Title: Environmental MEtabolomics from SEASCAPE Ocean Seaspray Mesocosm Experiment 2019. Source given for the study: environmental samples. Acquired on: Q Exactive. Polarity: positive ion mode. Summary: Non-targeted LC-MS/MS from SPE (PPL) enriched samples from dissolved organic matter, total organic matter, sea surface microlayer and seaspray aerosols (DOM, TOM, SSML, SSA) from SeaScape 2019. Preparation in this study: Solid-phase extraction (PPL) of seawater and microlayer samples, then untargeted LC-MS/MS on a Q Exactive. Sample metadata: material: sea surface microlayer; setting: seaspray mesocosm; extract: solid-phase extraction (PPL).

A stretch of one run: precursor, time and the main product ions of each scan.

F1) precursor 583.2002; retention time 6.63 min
463.2511,309
464.2545,51
583.2004,999

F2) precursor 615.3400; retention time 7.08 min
614.3430,128
615.3451,999

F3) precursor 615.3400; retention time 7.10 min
610.3477,6
615.3453,999

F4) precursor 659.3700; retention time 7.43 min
65.9885,6
174.8052,6
289.2231,6
296.8779,7
322.1615,6
332.2732,6
370.1115,6
379.1575,6
387.1500,6
482.1053,6
562.1212,7
659.3713,999

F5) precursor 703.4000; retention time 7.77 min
334.7334,14
352.0018,13
703.3974,999

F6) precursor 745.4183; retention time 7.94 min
446.8437,5
745.4179,999

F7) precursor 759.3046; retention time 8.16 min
84.8826,29
92.1185,30
119.1151,33
144.8526,30
232.8236,32
334.1332,32
356.2441,37
619.4205,36
639.3566,281
640.3577,63
759.3025,999

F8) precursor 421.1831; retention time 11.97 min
71.0868,17
71.8966,22
86.9177,19
149.0234,35
173.1287,19
179.1083,20
193.0476,22
237.1281,23
295.0559,30
305.0992,336
315.7932,18
385.1247,20
410.8193,22
418.1305,21
421.1855,999

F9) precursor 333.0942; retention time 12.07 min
78.9480,45
153.9339,46
157.1008,52
161.0953,57
167.0677,67
180.9508,40
227.1082,52
227.1427,49
231.1382,52
251.9634,47
259.1319,98
261.1841,43
269.1531,70
270.7535,44
304.8905,49
333.0971,999

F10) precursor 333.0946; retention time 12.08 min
53.9920,29
64.0930,28
73.0645,41
77.0216,29
96.8935,34
99.9793,28
160.9852,34
167.0685,89
173.1325,30
187.1133,30
227.1426,49
232.1338,35
259.0982,54
259.1319,58
273.1490,58
333.0964,999

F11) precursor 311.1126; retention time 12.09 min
51.0076,316
57.8884,288
62.0170,285
73.0644,999
73.0868,297
86.9783,369
93.0055,323
96.9842,287
126.8665,294
128.9510,375
149.0235,395
179.8360,310
189.0903,312
223.1109,580
269.1342,661
280.9761,377
283.1700,324

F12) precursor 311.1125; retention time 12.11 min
64.0575,260
73.0647,999
95.9490,309
102.0429,271
103.8708,270
108.8436,289
126.0640,355
149.0227,532
200.7802,289
209.1162,541
234.8413,331
251.1068,345
265.1575,527
269.1354,903
296.1058,639

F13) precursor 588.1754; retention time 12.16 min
151.9762,44
160.0172,53
172.0182,119
173.9968,47
192.0075,59
193.0494,51
198.1141,65
206.0219,47
216.0432,177
234.0546,128
246.0543,94
247.0627,176
264.0652,999
265.0719,85
270.0430,66
288.0539,48
295.0771,51
296.1125,52

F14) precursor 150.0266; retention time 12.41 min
66.0417,10
94.0364,8
121.0282,17
122.0316,128
150.0267,999

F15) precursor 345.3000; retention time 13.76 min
240.2318,364
241.2351,503
242.2384,999

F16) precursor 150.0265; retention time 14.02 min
66.0416,6
94.0364,6
121.0284,15
122.0316,125
150.0267,999

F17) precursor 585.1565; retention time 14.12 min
101.0993,60
113.8535,64
140.1398,62
145.9179,62
149.0224,179
193.0480,77
207.0643,170
223.7534,65
305.0604,72
375.1058,109
465.7703,74
481.5439,69
516.8955,64
541.1364,70
551.3989,73
585.1551,999

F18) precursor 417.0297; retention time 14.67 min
117.0904,48
139.0721,108
155.0669,111
255.1566,999
325.0273,175
381.0520,51
417.0291,341

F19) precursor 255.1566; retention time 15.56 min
55.9749,38
61.9058,38
125.0604,45
141.8450,41
149.1319,45
166.9338,45
189.9279,45
205.1217,39
209.1314,44
211.0140,65
213.0906,45
213.1269,76
250.8861,41
255.1551,999

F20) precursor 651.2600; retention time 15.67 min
336.1204,690
337.1237,999
338.1259,631

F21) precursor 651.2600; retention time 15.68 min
336.1205,682
337.1238,999
338.1265,617

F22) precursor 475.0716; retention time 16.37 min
139.0726,46
155.0678,54
213.1094,112
255.1569,129
313.1985,999
383.0682,154
475.0704,159

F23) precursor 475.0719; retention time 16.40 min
139.0715,47
155.0663,47
213.1098,110
255.1562,122
313.1980,999
383.0688,136
475.0715,175

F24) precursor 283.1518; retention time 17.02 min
51.0516,21
59.0535,20
67.0495,20
72.0015,20
75.0970,20
84.8680,20
86.1179,22
89.0590,54
90.9655,22
113.0590,42
118.9921,23
179.0042,24
195.1165,36
209.0946,26
222.1023,25
223.1476,22
238.0837,27
241.1220,28
255.1720,23
261.9264,27
283.1513,999

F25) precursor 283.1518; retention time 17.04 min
54.0216,40
61.9330,46
71.9136,49
89.0264,47
89.0597,93
95.0855,53
98.0477,45
109.8601,52
113.0595,83
135.1171,51
165.8970,51
185.7790,42
198.0307,41
199.1125,51
209.1325,57
219.1037,56
283.1510,999

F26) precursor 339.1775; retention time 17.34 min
63.0173,44
82.0412,45
104.0812,39
107.0727,43
111.0408,43
137.9455,49
147.1149,47
152.0184,44
189.1787,45
214.1391,46
255.1721,41
287.7561,41
311.1886,46
321.1836,48
339.1775,999

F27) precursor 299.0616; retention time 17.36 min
53.0677,326
60.0906,346
81.9494,352
114.9148,339
218.1063,370
229.1232,345
239.1429,387
240.2320,999
249.8972,381
266.8223,393
272.2250,357
285.0272,790

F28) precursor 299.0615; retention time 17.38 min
60.9000,282
61.0567,285
75.9007,354
156.9584,351
156.9938,334
170.8927,347
191.1341,362
223.8021,312
225.1280,384
239.1063,362
239.1426,372
240.2307,540
285.0289,999

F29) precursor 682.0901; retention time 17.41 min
151.1993,46
336.9503,62
338.9264,89
352.9804,688
354.9579,81
356.9354,54
359.0278,69
360.8961,60
370.9917,160
378.9033,57
394.0040,65
410.9677,274
412.9456,66
426.9994,999
428.9815,166
445.0100,492
468.0207,132
501.0118,136

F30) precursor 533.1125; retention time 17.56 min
139.0727,143
155.0677,101
255.1558,45
271.1512,86
313.1983,185
349.1750,46
369.2239,57
371.2400,999
441.1098,84
533.1128,172

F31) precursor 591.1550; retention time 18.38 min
139.0731,104
155.0679,93
213.1096,110
313.1991,53
329.1930,73
371.2402,240
427.2670,65
429.2820,999
499.1534,72
591.1551,156

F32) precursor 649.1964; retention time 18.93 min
139.0728,143
155.0675,95
213.1094,65
255.1565,48
271.1519,82
371.2398,64
387.2337,68
429.2814,190
445.2784,40
485.3073,77
487.3234,999
557.1940,49
649.1960,122

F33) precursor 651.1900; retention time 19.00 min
139.0728,88
155.0675,105
213.1085,59
255.1557,41
271.1516,98
371.2383,52
387.2309,79
429.2809,248
467.2569,46
485.3051,62
487.3233,999
489.3303,169
557.1870,49
651.1957,151

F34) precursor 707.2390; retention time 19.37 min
139.0729,142
155.0676,86
197.1136,53
213.1095,138
271.1497,50
313.1970,49
329.1930,97
387.2330,62
429.2811,70
445.2764,97
487.3235,210
523.2972,40
543.3469,58
545.3652,999
707.2373,164

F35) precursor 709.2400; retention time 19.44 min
139.0729,145
155.0679,92
197.1144,55
213.1096,105
255.1571,45
271.1514,60
313.1992,45
329.1933,76
387.2356,46
429.2807,50
445.2758,88
487.3241,213
525.2981,45
543.3469,69
545.3653,999
547.3711,207
709.2384,131

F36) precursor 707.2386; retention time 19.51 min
139.0729,86
155.0674,129
197.1149,41
213.1094,97
271.1509,50
313.1978,54
329.1927,61
429.2796,57
445.2749,71
487.3210,317
545.3647,999
707.2333,147

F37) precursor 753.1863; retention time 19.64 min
139.0728,103
155.0677,73
197.1147,50
213.1097,79
329.1945,54
445.2784,43
487.3233,198
543.3502,41
545.3654,999
547.3716,49

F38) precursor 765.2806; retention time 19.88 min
139.0728,203
155.0673,140
197.1147,59
213.1102,104
255.1568,80
271.1508,154
313.1984,52
329.1940,81
371.2408,99
387.2345,110
487.3245,69
503.3191,109
545.3672,240
561.3630,48
581.3425,55
601.3939,74
603.4071,999
765.2781,178

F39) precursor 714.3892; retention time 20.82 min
83.0489,182
181.0260,458
189.0311,96
227.0465,97
241.0621,42
245.0937,122
283.1091,193
313.1198,515
314.1235,85
369.1823,999
370.1858,171
557.2057,167
558.2098,41
613.2677,92

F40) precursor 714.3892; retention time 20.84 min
83.0488,126
181.0258,281
189.0309,79
227.0462,98
241.0603,42
245.0929,118
257.0559,41
283.1093,167
313.1196,478
369.1822,999
557.2047,186
613.2695,104

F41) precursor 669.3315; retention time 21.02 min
83.0489,335
147.1173,106
175.0157,77
181.0259,668
189.0311,235
195.0421,117
227.0476,231
239.0478,68
241.0624,88
245.0943,169
257.0580,108
283.1093,283
313.1196,752
369.1823,999
557.2078,101

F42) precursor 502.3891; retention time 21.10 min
57.0695,65
91.0570,83
149.0446,75
151.1487,44
167.0553,213
195.1378,125
239.0945,42
297.1833,41
299.0611,285
327.1953,94
344.9773,133
353.2471,999
354.2521,53
383.2564,44
439.3200,775

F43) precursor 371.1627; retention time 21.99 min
64.9367,31
114.8877,31
121.1121,35
121.1572,31
255.0832,64
297.2197,35
316.7238,31
351.7920,31
360.0002,43
371.1637,999

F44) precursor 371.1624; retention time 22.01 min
50.0158,25
62.0387,24
91.9392,25
106.1231,25
174.8636,26
190.1404,24
191.8557,29
205.9761,25
325.9580,30
371.1628,999

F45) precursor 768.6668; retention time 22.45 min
83.0847,75
97.1003,89
111.1156,68
126.0549,295
153.0377,60
265.1403,44
348.3239,112
376.3206,999
438.7108,67
752.3670,42

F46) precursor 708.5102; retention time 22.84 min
383.1408,67
439.2026,347
495.2652,999
551.3278,199

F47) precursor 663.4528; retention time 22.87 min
327.0780,44
383.1402,256
439.2025,765
495.2651,999
551.3278,51

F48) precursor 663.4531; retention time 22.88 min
383.1404,287
439.2028,766
495.2654,999
551.3281,65

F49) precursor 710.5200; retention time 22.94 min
175.1536,41
223.8106,57
227.1994,116
228.2033,84
439.2011,124
440.2057,372
441.2103,229
495.2627,172
496.2687,735
497.2710,999
526.7999,44
552.3250,95
553.3336,239
575.9749,43
643.5325,45

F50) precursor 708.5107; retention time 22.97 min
227.2000,136
383.1378,48
439.2017,377
495.2651,999
551.3275,165

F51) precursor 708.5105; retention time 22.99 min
383.1397,62
439.2028,356
495.2653,999
551.3274,193

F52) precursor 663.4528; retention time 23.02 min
327.0775,57
383.1404,282
439.2025,719
495.2649,999
551.3269,70

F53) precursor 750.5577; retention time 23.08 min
71.0848,105
85.0999,66
184.7848,45
327.0776,954
394.9299,42
404.1107,40
453.2186,999
475.2334,41
579.3594,461
705.4957,96

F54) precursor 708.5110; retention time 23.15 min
114.8803,48
124.9052,45
146.1321,55
156.1143,45
182.0019,52
190.1977,50
192.9535,59
238.0786,49
261.1718,55
439.2047,358
495.2652,999
549.2228,47
551.3243,163
659.3336,46
692.6974,59
699.6046,55

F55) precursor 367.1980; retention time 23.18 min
73.0388,38
86.0511,37
116.0251,39
124.9372,362
142.9479,265
166.0627,34
187.1824,39
197.9138,37
231.2405,37
231.8427,38
255.0727,567
270.2928,41
367.1989,999

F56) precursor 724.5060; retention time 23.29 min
57.0056,47
59.9247,47
205.0717,44
206.1087,53
270.1831,53
285.7115,59
320.2639,59
348.1296,54
383.1405,183
437.1859,95
439.2016,511
455.1976,188
493.2494,381
495.2634,367
507.1488,48
511.2598,999
549.3104,310
567.3220,336
673.2297,57

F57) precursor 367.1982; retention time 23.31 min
63.0873,27
83.0271,28
124.9373,355
137.1092,29
142.9476,289
169.9225,31
255.0727,463
273.0847,35
288.7127,32
325.7856,28
367.1984,999

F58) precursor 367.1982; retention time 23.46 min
69.9261,24
92.0005,23
124.9370,243
142.9477,153
255.0728,467
289.9270,35
355.0650,30
367.1984,999

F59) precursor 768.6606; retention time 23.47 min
73.0009,41
126.0547,296
340.9126,54
341.2478,43
348.3279,136
376.3205,999
652.4689,52
768.6624,151

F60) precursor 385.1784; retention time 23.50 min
76.9671,54
129.0737,67
159.1132,63
167.1131,66
315.8645,105
327.1675,65
343.9046,73
385.1785,999

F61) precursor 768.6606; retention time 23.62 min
85.0848,44
86.0038,48
97.1001,71
111.1156,43
126.0547,266
208.0504,41
269.0737,41
341.9099,46
348.1025,42
348.3242,105
358.3053,74
376.3204,999
516.7672,41
768.6588,163

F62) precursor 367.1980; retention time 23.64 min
51.0794,23
52.0715,28
65.0334,28
67.1001,24
87.0224,31
124.9373,198
142.9479,117
183.0507,26
196.0502,31
211.1866,27
233.2726,41
237.1085,23
244.9740,28
255.0731,338
282.1459,25
290.1384,29
338.8633,27
367.1985,999

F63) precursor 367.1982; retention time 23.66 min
52.0302,29
68.9617,28
124.9371,201
142.9477,168
143.8231,30
172.0103,28
185.0227,29
209.7917,29
226.1187,28
245.0398,27
255.0726,375
257.1447,27
306.9890,33
332.6607,41
367.1986,999
